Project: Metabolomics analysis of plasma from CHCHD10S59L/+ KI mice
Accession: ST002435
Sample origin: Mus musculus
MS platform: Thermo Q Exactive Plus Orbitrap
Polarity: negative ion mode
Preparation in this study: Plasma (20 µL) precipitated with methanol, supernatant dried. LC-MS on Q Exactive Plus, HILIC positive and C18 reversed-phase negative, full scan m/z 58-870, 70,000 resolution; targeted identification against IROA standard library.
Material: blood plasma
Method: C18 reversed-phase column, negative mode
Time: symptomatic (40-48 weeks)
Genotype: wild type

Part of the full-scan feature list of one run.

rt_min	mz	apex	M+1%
11.26	419.206	1.8e5	-
11.26	429.250	1.6e5	-
11.26	333.169	3.4e5	21
11.26	387.193	2.0e5	-
11.28	341.187	2.1e5	27
11.28	354.229	1.0e6	19
11.28	211.134	7.8e5	14
11.29	185.118	3.3e5	-
11.29	351.141	2.7e5	-
11.29	352.212	1.9e5	-
11.29	283.153	8.3e5	15
11.29	289.203	3.8e5	19
11.29	323.187	2.4e5	-
11.30	118.926	3.4e5	-
11.30	237.150	2.8e5	18
11.30	227.129	8.2e5	13
11.30	295.109	2.2e5	21
11.30	270.172	2.2e5	-
11.30	339.193	2.0e5	-
11.30	231.160	1.9e5	-
11.30	207.139	1.7e5	-
11.30	256.192	9.0e5	18
11.30	199.134	3.2e5	14
11.31	376.271	2.0e5	-
11.31	358.261	9.8e5	-
11.31	388.271	4.5e5	-
11.32	545.280	2.9e5	34
11.32	375.104	2.9e5	-
11.32	154.063	2.8e5	-
11.32	439.154	1.9e5	-
11.33	409.272	7.5e5	29
11.33	359.264	2.1e5	-
11.34	228.160	3.2e5	18
11.34	338.234	2.2e5	-
11.35	374.255	7.4e5	26
11.35	283.192	2.3e5	-
11.35	313.203	1.8e5	-
11.35	405.151	8.2e5	22
11.35	307.203	3.1e5	22
11.35	473.139	3.0e5	19
11.35	399.134	2.3e5	26
11.36	242.140	5.1e5	15
11.37	235.134	2.2e5	-
11.37	207.139	1.8e5	-
11.37	351.218	8.9e5	23
11.37	609.342	7.7e5	34
11.37	393.102	7.5e5	24
11.37	351.135	5.5e5	22
11.37	367.213	5.3e5	-
11.37	329.153	4.3e5	16
11.37	376.099	3.6e5	31
11.37	433.094	2.3e5	-
11.37	419.123	1.8e5	-
11.38	309.171	1.1e6	17
11.38	497.139	1.1e6	24
11.38	423.135	8.1e5	29
11.38	491.122	6.3e5	28
11.38	559.110	2.6e5	34
11.38	677.329	2.3e5	60
11.38	377.159	1.9e5	-
11.38	565.126	4.0e5	23
11.38	438.099	1.9e5	-
11.38	399.203	5.7e5	22
11.39	341.197	3.1e5	30
11.39	316.156	3.0e5	29
11.39	627.097	1.9e5	-
11.40	259.192	7.9e5	16
11.40	359.208	2.4e5	-
11.40	323.223	7.0e5	18
11.41	394.891	1.8e5	-
11.41	411.287	4.1e5	-
11.41	179.107	1.7e5	-
11.42	344.245	8.0e5	20
11.42	393.229	4.0e5	23
11.42	281.140	2.0e5	-
11.42	237.150	1.8e5	-
11.42	346.216	1.7e5	-
11.43	300.190	1.8e5	-
11.43	340.213	2.9e5	-
11.44	596.322	8.9e5	28
11.44	118.926	3.1e5	-
11.44	299.187	9.7e5	-
11.44	594.306	5.5e5	29
11.44	279.122	3.0e5	-
11.44	292.154	2.5e5	-
11.44	287.223	2.4e5	-
11.44	230.986	2.4e5	-
11.44	331.213	2.3e5	-
11.44	664.309	1.7e5	-
11.45	255.033	2.5e5	-
11.46	115.907	1.7e5	-
11.47	341.245	1.0e6	21
11.47	267.161	5.3e5	20
11.48	353.234	7.4e5	18
11.48	375.218	3.1e5	27
11.48	333.130	9.9e5	17
11.48	395.100	2.3e5	-
11.48	241.145	2.3e5	-
11.48	463.088	1.7e5	-
11.49	401.117	4.3e5	24
11.49	225.150	2.2e5	-
11.49	327.113	3.5e5	18
11.50	347.185	4.3e5	21
11.50	284.224	2.3e5	-
11.50	301.166	2.2e5	-
11.50	469.105	1.8e5	-
11.51	329.198	1.0e6	21
11.51	351.180	3.2e5	23
11.51	270.172	1.9e5	-
11.53	377.234	2.4e5	-
11.54	181.123	1.9e5	-
11.54	118.926	3.2e5	-
11.54	405.265	3.0e5	24
11.54	114.933	5.7e5	-
11.54	295.155	2.0e5	23
11.55	355.250	2.0e5	-
11.56	354.229	4.0e5	-
11.56	416.375	2.3e5	40
11.57	132.922	7.9e5	-
11.57	173.926	3.7e5	-
11.57	349.203	4.5e5	-
11.57	251.129	1.9e5	-
11.58	187.133	8.8e5	-
11.58	326.234	5.4e5	21
11.58	228.160	2.9e5	-
11.59	227.165	9.6e5	18
11.59	352.250	2.8e5	25
11.59	323.223	2.8e5	27
11.59	373.203	2.7e5	27
11.59	118.926	2.5e5	-
11.59	409.222	2.3e5	-
11.59	169.123	1.8e5	-
11.59	341.234	9.2e5	18
11.59	201.149	4.4e5	15
11.60	157.086	4.8e5	-
11.60	303.218	2.5e5	19
11.60	338.196	3.2e5	29
11.60	297.169	1.8e5	-
11.61	229.181	7.9e5	16
11.61	255.160	3.1e5	18
11.61	325.120	2.6e5	24
11.61	337.164	2.2e5	-
11.62	213.149	8.8e5	-
11.62	117.918	8.5e5	-
11.62	333.208	7.6e5	22
11.62	281.137	2.2e5	-
11.62	283.156	2.0e5	-
11.62	387.240	6.0e5	23
11.62	475.269	3.9e5	36
11.62	315.197	3.5e5	23
11.62	407.281	3.2e5	28
11.63	401.195	2.2e5	20
11.63	290.140	2.0e5	-
11.63	351.180	4.8e5	-
11.64	451.271	6.6e5	36
11.64	389.255	2.9e5	18
11.64	395.206	2.0e5	-
11.65	425.303	9.4e5	28
11.65	342.229	4.5e5	-
11.65	440.890	2.3e5	-
11.65	383.245	2.2e5	25
11.65	511.249	2.2e5	41
11.65	473.253	1.8e5	37
11.65	492.355	1.7e5	-
11.65	293.213	1.7e5	-
11.67	307.192	6.3e5	22
11.67	245.176	1.7e5	-
11.67	208.098	2.1e5	-
11.67	118.926	3.0e5	-
11.68	237.150	1.7e5	-
11.68	225.150	5.0e5	14
11.68	344.253	2.1e5	-
11.69	421.222	3.7e5	-
11.69	508.877	2.0e5	-
11.70	343.250	9.1e5	-
11.70	254.176	2.2e5	-
11.71	241.145	4.5e5	13
11.71	411.238	2.4e5	-
11.71	316.250	1.0e6	-
11.71	273.208	7.8e5	17
11.71	341.196	1.7e5	-
11.71	351.218	8.0e5	24
11.71	357.208	2.5e5	29
11.72	361.086	2.8e5	-
11.72	429.074	2.0e5	-
11.72	225.111	4.8e5	-
11.72	287.082	3.9e5	16
11.72	286.052	3.5e5	-
11.72	293.099	1.9e5	-
11.73	317.253	1.8e5	-
11.73	419.206	1.8e5	-
11.73	355.069	3.8e5	14
11.73	193.086	3.8e5	14
11.73	157.123	3.4e5	-
11.73	423.057	2.9e5	-
11.73	343.261	2.4e5	22
11.74	114.989	1.8e5	-
11.74	305.055	1.7e5	-
11.74	342.229	3.6e5	22
11.74	491.045	2.9e5	-
11.74	517.131	1.9e5	46
11.74	313.203	1.9e5	-
11.74	403.213	1.7e5	36
11.75	421.156	4.7e5	-
11.75	425.303	1.1e6	30
11.75	511.249	2.7e5	31
11.75	499.172	3.7e5	-
11.76	351.180	4.7e5	18
11.76	315.218	2.1e5	-
11.76	339.218	4.5e5	-
11.76	256.192	3.9e5	22
11.77	249.150	3.6e5	18
11.77	365.195	5.1e5	-
11.77	354.229	3.5e5	29
11.78	381.192	2.2e5	-
11.78	323.223	3.4e5	21
11.79	347.146	4.7e5	14
11.79	415.133	1.9e5	-
11.80	146.960	5.8e5	-
11.80	269.176	2.8e5	-
11.80	293.176	1.9e5	-
11.80	455.275	4.9e5	21
11.81	118.926	2.8e5	-
11.81	523.262	2.7e5	27
11.82	283.192	1.7e5	-
11.82	455.256	1.9e5	-
11.84	366.265	3.3e5	27
11.86	90.932	3.3e5	-
11.86	114.989	1.7e5	-
11.87	333.208	4.1e5	20
11.87	192.066	1.7e5	-
11.87	118.926	2.9e5	-
11.88	348.232	1.9e5	-
11.88	340.250	1.8e5	-
11.88	284.224	1.7e5	-
11.89	253.181	1.9e5	-
11.89	372.276	1.8e5	-
11.89	241.181	7.8e5	15
11.89	423.199	2.5e5	27
11.90	578.311	8.8e5	28
11.90	355.211	7.1e5	15
11.90	279.160	4.3e5	19
11.90	310.211	4.1e5	-
11.90	377.195	3.4e5	-
11.90	118.926	3.2e5	-
11.90	375.218	2.9e5	-
11.90	197.118	2.4e5	-
11.90	379.224	2.0e5	-
11.90	169.086	1.7e5	-
11.91	377.234	3.9e5	27
11.91	349.203	2.6e5	25
11.91	379.172	2.6e5	17
11.92	311.185	5.9e5	15
11.92	433.183	5.7e5	25
11.93	501.171	2.5e5	-
11.93	118.926	2.8e5	-
11.93	648.315	2.0e5	-
11.93	487.344	1.8e5	-
11.94	342.229	3.0e5	-
11.95	581.330	3.6e5	-
11.95	118.926	2.7e5	-
11.95	283.153	2.9e5	20
11.97	301.239	3.2e5	18
11.97	201.149	4.7e5	-
11.98	348.232	1.9e5	-
11.98	353.234	4.5e5	-
11.99	253.145	3.9e5	21
11.99	270.208	3.6e5	20
12.00	450.287	3.9e5	29
12.01	250.112	2.4e5	-
12.01	447.199	7.3e5	24
12.01	327.218	6.3e5	27
12.01	307.153	3.7e5	20
12.01	391.138	3.3e5	22
12.01	118.926	3.1e5	-
12.01	515.186	3.1e5	23
12.01	441.181	1.7e5	-
12.02	411.287	1.7e5	-
12.02	279.160	2.4e5	25
12.03	377.195	1.1e6	24
12.03	355.211	6.5e5	17
12.03	423.199	2.6e5	17
12.03	209.118	2.1e5	-
12.03	445.183	3.2e5	28
12.03	359.208	1.7e5	25
12.04	227.165	3.4e5	-
12.05	118.926	2.7e5	-
12.05	359.245	2.6e5	-
12.06	285.208	3.2e5	20
12.06	117.918	8.1e5	-
12.07	373.203	3.9e5	21
12.07	304.192	3.3e5	19
12.08	283.192	3.2e5	24
12.08	211.134	2.4e5	22
12.08	313.239	1.0e6	22
12.09	293.174	1.1e6	-
12.09	361.161	3.6e5	25
12.09	306.920	2.7e5	-
12.09	381.227	2.4e5	-
12.10	279.197	4.1e5	26
12.10	384.276	2.1e5	24
12.10	294.177	1.9e5	-
12.10	247.171	1.6e5	-
12.11	340.250	6.9e5	25
12.11	367.192	6.0e5	24
12.11	628.327	2.7e5	32
12.12	604.327	3.5e5	41
12.12	251.166	1.9e5	-
12.12	344.980	1.8e5	-
12.12	381.240	3.6e5	-
12.13	375.218	1.9e5	-
12.13	441.316	2.8e5	-
12.14	192.928	4.8e5	-
12.14	280.984	1.6e5	-
12.15	345.132	3.1e5	23
12.15	405.229	4.3e5	22
12.16	341.234	2.8e5	-
12.16	453.287	8.8e5	29
12.16	475.268	5.7e5	28
12.16	543.256	2.7e5	33
12.17	229.144	2.0e5	-
12.17	221.155	3.5e5	-
12.18	383.242	5.1e5	24
12.19	260.917	2.3e5	-
12.19	451.230	1.8e5	-
12.19	146.960	6.3e5	-
12.19	582.343	3.2e5	-
12.19	118.926	2.7e5	-
12.20	267.197	1.1e6	19
12.20	255.197	8.4e5	17
12.20	298.979	2.6e5	-
12.20	201.113	2.3e5	-
12.20	357.229	9.5e5	24
12.20	373.203	2.2e5	28
12.20	243.197	2.1e5	21
12.20	325.239	2.1e5	22
12.21	301.239	4.8e5	-
12.21	379.211	2.6e5	25
12.21	176.960	1.9e5	-
12.22	415.271	4.4e5	29
12.23	269.213	6.9e5	19
12.23	337.200	1.8e5	-
12.23	257.213	1.1e6	18
12.23	447.162	3.2e5	21
12.23	325.200	2.2e5	-
12.24	118.926	2.8e5	-
12.24	117.918	8.4e5	-
12.25	457.333	2.5e5	33
12.25	485.217	7.0e5	34
12.25	441.250	3.5e5	-
12.25	507.198	2.2e5	32
12.26	241.181	4.1e5	19
12.26	365.141	2.6e5	-
12.26	483.363	2.1e5	-
12.26	606.342	1.8e5	43
12.27	171.102	5.1e5	10
12.29	118.926	3.1e5	-
12.29	596.335	1.9e5	33
12.30	293.213	6.0e5	20
12.30	114.933	5.3e5	-
12.30	403.211	2.4e5	-
12.30	117.918	9.6e5	-
12.30	256.192	2.9e5	-
12.31	229.181	4.2e5	-
12.31	291.197	3.7e5	21
12.31	359.224	3.0e5	-
12.31	357.208	2.5e5	28
12.31	385.224	1.8e5	39
12.31	132.922	8.5e5	-
12.31	249.032	1.7e5	-
12.32	329.198	1.6e5	-
12.33	215.165	2.1e5	-
12.33	371.245	9.8e5	23
12.33	357.229	7.4e5	22
12.33	379.211	2.3e5	27
12.33	393.227	2.3e5	33
12.33	114.989	1.9e5	-
12.34	295.228	4.1e5	22
12.34	279.197	2.0e5	20
12.34	301.239	5.1e5	18
12.35	146.960	5.4e5	-
12.36	115.932	1.8e5	-
12.36	118.926	3.1e5	-
12.37	580.257	2.7e5	-
12.37	309.208	1.7e5	-
12.37	457.333	3.7e5	35
12.38	393.250	6.8e5	20
12.38	525.321	2.0e5	33
12.38	114.989	2.0e5	-
12.38	503.339	1.7e5	36
12.38	117.918	1.1e6	-
12.38	383.242	4.2e5	27
12.39	269.155	2.5e5	-
12.40	344.281	5.0e5	21
12.40	337.239	3.5e5	24
12.40	337.200	2.6e5	-
12.40	340.250	4.6e5	27
12.40	313.182	3.9e5	27
12.40	330.221	2.0e5	-
12.40	445.258	1.7e5	34
